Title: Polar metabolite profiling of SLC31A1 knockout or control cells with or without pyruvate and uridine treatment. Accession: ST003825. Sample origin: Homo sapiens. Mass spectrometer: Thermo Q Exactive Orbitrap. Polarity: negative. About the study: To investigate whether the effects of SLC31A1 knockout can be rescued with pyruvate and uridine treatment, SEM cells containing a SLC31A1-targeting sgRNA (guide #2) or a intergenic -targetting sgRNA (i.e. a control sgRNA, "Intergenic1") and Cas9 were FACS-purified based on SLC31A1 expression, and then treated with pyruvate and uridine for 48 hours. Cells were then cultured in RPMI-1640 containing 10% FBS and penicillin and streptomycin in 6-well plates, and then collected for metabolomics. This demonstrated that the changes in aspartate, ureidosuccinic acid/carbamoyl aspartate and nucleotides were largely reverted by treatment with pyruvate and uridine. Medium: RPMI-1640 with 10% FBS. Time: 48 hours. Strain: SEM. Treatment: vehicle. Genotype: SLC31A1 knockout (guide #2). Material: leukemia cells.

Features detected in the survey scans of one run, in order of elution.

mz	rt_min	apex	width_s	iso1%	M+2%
602.988	10.06	8.2e4	4	-	-
129.039	10.06	7.6e4	10	-	-
75.026	10.06	7.4e4	12	-	-
422.027	10.09	1.5e6	12	-	-
127.004	10.09	1.2e6	5	-	-
437.020	10.09	6.9e5	12	-	-
335.074	10.09	2.3e5	17	-	-
598.104	10.09	1.5e5	9	-	-
456.993	10.09	1.4e5	11	-	-
77.013	10.09	1.4e5	14	-	-
400.046	10.09	1.0e5	9	-	-
165.067	10.09	1.0e5	20	-	-
223.025	10.09	9.7e4	14	-	-
118.051	10.09	7.7e4	11	-	-
134.025	10.09	7.7e4	23	-	-
438.983	10.11	1.5e5	11	-	-
452.993	10.11	1.1e5	11	-	-
310.989	10.11	7.8e4	17	-	-
169.008	10.11	7.8e4	8	-	-
425.094	10.14	3.7e5	35	24	-
263.089	10.14	2.1e5	13	-	-
479.085	10.14	1.6e5	25	-	-
438.024	10.14	1.2e5	11	-	-
555.065	10.14	1.2e5	9	-	-
207.005	10.14	1.1e5	12	-	-
366.069	10.14	1.1e5	35	-	-
459.002	10.14	1.1e5	10	-	-
343.078	10.14	1.0e5	23	-	-
246.062	10.14	9.2e4	12	-	-
168.013	10.14	8.8e4	39	-	-
571.078	10.14	8.0e4	14	-	-
455.085	10.16	1.7e5	12	19	-
593.101	10.16	1.1e5	21	23	-
153.990	10.16	1.6e5	6	-	-
161.036	10.16	1.2e5	91	-	-
168.984	10.16	9.7e4	30	-	-
287.041	10.16	9.0e4	15	-	-
189.041	10.16	8.0e4	12	-	-
197.999	10.16	7.3e4	6	-	-
262.057	10.18	1.2e5	12	-	-
347.041	10.19	5.0e5	13	9	-
385.063	10.19	2.8e5	3	19	-
232.046	10.19	1.5e5	11	-	-
142.015	10.19	1.3e5	33	-	-
112.999	10.19	9.8e4	29	-	-
123.057	10.19	9.6e4	18	-	-
163.019	10.19	8.0e4	6	-	-
109.029	10.19	7.2e4	11	-	-
399.058	10.21	1.4e5	12	-	-
115.040	10.21	9.3e4	20	-	-
166.055	10.21	8.4e4	32	-	-
236.998	10.21	7.9e4	20	-	-
116.983	10.21	7.5e4	6	-	-
88.988	10.24	6.1e5	71	-	-
197.977	10.24	2.2e5	27	-	-
205.035	10.24	1.2e5	18	-	-
197.913	10.24	9.8e4	35	-	-
197.975	10.24	7.8e4	17	-	-
337.042	10.26	6.5e5	15	13	-
103.004	10.26	9.6e5	14	-	-
257.982	10.26	3.1e5	3	-	-
172.025	10.26	2.6e5	17	-	-
105.016	10.26	9.1e4	9	-	-
259.985	10.26	8.3e4	5	-	-
198.004	10.26	7.5e4	6	-	-
395.028	10.29	1.2e6	14	13	5
407.084	10.29	6.2e5	30	17	-
431.084	10.29	3.6e5	23	-	-
302.052	10.29	3.2e5	26	-	-
86.025	10.29	3.0e5	14	-	-
385.026	10.29	2.4e5	9	-	-
407.009	10.29	1.8e5	20	-	-
459.079	10.29	1.8e5	18	-	-
369.032	10.29	1.8e5	15	-	-
350.038	10.29	1.4e5	13	-	-
129.039	10.29	1.1e5	21	-	-
140.035	10.29	9.6e4	14	-	-
198.061	10.29	9.5e4	47	-	-
349.041	10.29	9.1e4	17	-	-
378.021	10.29	9.0e4	8	-	-
362.006	10.31	3.9e5	11	-	-
376.021	10.31	2.2e5	12	-	-
394.035	10.31	1.1e5	9	-	-
527.070	10.31	1.0e5	14	-	-
279.073	10.31	7.5e4	29	-	-
229.012	10.31	1.1e5	9	-	-
355.016	10.34	1.2e5	11	-	-
129.031	10.34	1.2e5	38	-	-
145.051	10.34	9.0e4	20	-	-
174.947	10.34	8.2e4	12	-	-
78.959	10.36	8.5e5	11	-	-
322.045	10.36	3.0e5	9	-	-
367.070	10.36	8.3e4	18	-	-
363.057	10.36	7.7e4	17	-	-
319.012	10.39	9.6e5	8	9	-
261.949	10.39	8.7e5	21	7	10
88.988	10.39	6.8e5	11	-	-
295.068	10.39	5.5e5	25	-	-
333.060	10.39	5.3e5	11	10	-
71.014	10.39	4.4e5	9	-	-
394.032	10.39	2.9e5	12	-	-
259.023	10.39	2.8e5	14	-	-
333.028	10.39	2.3e5	9	20	-
133.009	10.39	2.2e5	8	-	-
318.016	10.39	2.0e5	9	-	-
187.025	10.39	1.8e5	27	-	-
133.019	10.39	1.6e5	11	-	-
463.074	10.39	1.5e5	9	18	-
221.030	10.39	1.3e5	11	-	-
421.063	10.39	1.1e5	27	-	-
247.027	10.39	1.0e5	9	-	-
197.999	10.39	9.1e4	8	-	-
356.063	10.39	9.0e4	11	-	-
231.015	10.39	8.2e4	12	-	-
329.052	10.39	8.0e4	17	-	-
441.069	10.39	7.8e4	15	-	-
461.058	10.41	6.4e5	11	22	12
273.073	10.41	4.0e5	13	-	-
275.022	10.41	2.1e5	5	-	-
243.062	10.41	1.6e5	13	-	-
305.033	10.41	1.5e5	9	-	-
194.947	10.41	1.9e5	14	-	-
176.936	10.41	1.8e5	11	-	-
235.046	10.41	1.5e5	23	-	-
465.091	10.41	1.3e5	14	-	-
304.992	10.41	1.1e5	15	-	-
387.042	10.41	9.2e4	15	-	-
112.004	10.41	9.2e4	21	-	-
521.059	10.41	8.8e4	41	-	-
195.030	10.41	8.3e4	9	-	-
345.059	10.44	3.4e5	13	-	-
259.046	10.44	2.4e5	17	-	-
130.051	10.44	1.3e5	30	-	-
153.946	10.44	7.2e4	17	-	-
161.046	10.47	1.1e6	14	-	-
303.036	10.47	8.0e5	12	15	-
257.031	10.47	1.8e5	14	-	-
365.074	10.47	1.8e5	53	-	-
172.958	10.47	1.3e5	17	-	-
389.074	10.47	1.2e5	23	-	-
213.041	10.47	1.2e5	12	-	-
365.054	10.47	1.0e5	8	-	-
290.100	10.47	8.5e4	6	-	-
437.075	10.47	8.5e4	9	-	-
509.059	10.47	8.0e4	18	-	-
466.091	10.47	7.5e4	21	-	-
365.037	10.47	7.2e4	11	-	-
380.065	10.49	9.0e5	28	-	-
348.026	10.49	4.4e5	11	-	-
537.054	10.49	3.9e5	8	21	-
379.069	10.49	2.4e5	17	-	-
239.078	10.49	1.8e5	11	-	-
507.044	10.49	1.7e5	8	-	-
361.022	10.49	1.6e5	17	-	-
481.065	10.49	1.4e5	15	-	-
347.003	10.49	1.3e5	6	-	-
539.070	10.49	1.2e5	17	23	-
233.031	10.49	1.1e5	17	-	-
493.064	10.49	1.0e5	40	-	-
168.991	10.49	1.4e6	11	-	-
392.016	10.49	1.3e6	8	-	-
521.115	10.49	1.5e5	14	-	-
408.031	10.49	1.5e5	9	-	-
159.030	10.49	1.3e5	18	-	-
511.076	10.49	1.2e5	27	-	-
199.025	10.49	1.1e5	12	-	-
215.033	10.49	1.0e5	9	-	-
536.058	10.49	9.8e4	8	-	-
426.982	10.49	8.7e4	6	-	-
241.036	10.49	7.5e4	12	-	-
432.087	10.49	7.3e4	27	-	-
331.031	10.49	7.3e4	9	-	-
579.103	10.51	2.1e5	11	-	-
275.041	10.52	7.0e5	15	11	15
71.014	10.52	3.3e5	6	-	-
197.978	10.52	2.6e5	29	-	-
279.036	10.52	2.4e5	15	-	-
201.041	10.52	1.7e5	26	-	-
326.975	10.52	1.7e5	14	-	-
426.041	10.52	1.7e5	8	-	-
153.991	10.52	1.5e5	29	-	-
395.064	10.52	1.0e5	8	-	-
134.025	10.52	8.8e4	12	-	-
241.218	10.52	8.2e4	5	-	-
168.984	10.52	8.0e4	11	-	-
578.108	10.52	7.4e4	9	-	-
377.015	10.54	1.0e6	20	13	-
135.023	10.54	6.6e5	12	-	-
125.024	10.54	3.2e5	20	-	-
134.987	10.54	2.0e5	6	-	-
324.066	10.54	1.6e5	11	-	-
171.139	10.54	1.2e5	41	-	-
198.061	10.54	1.1e5	6	-	-
185.987	10.54	1.1e5	41	-	-
357.971	10.54	8.5e4	17	-	-
237.025	10.54	8.1e4	12	-	-
266.089	10.56	9.3e4	12	-	-
197.995	10.57	2.1e5	41	-	-
419.085	10.57	9.8e4	5	-	-
121.041	10.57	9.3e4	6	-	-
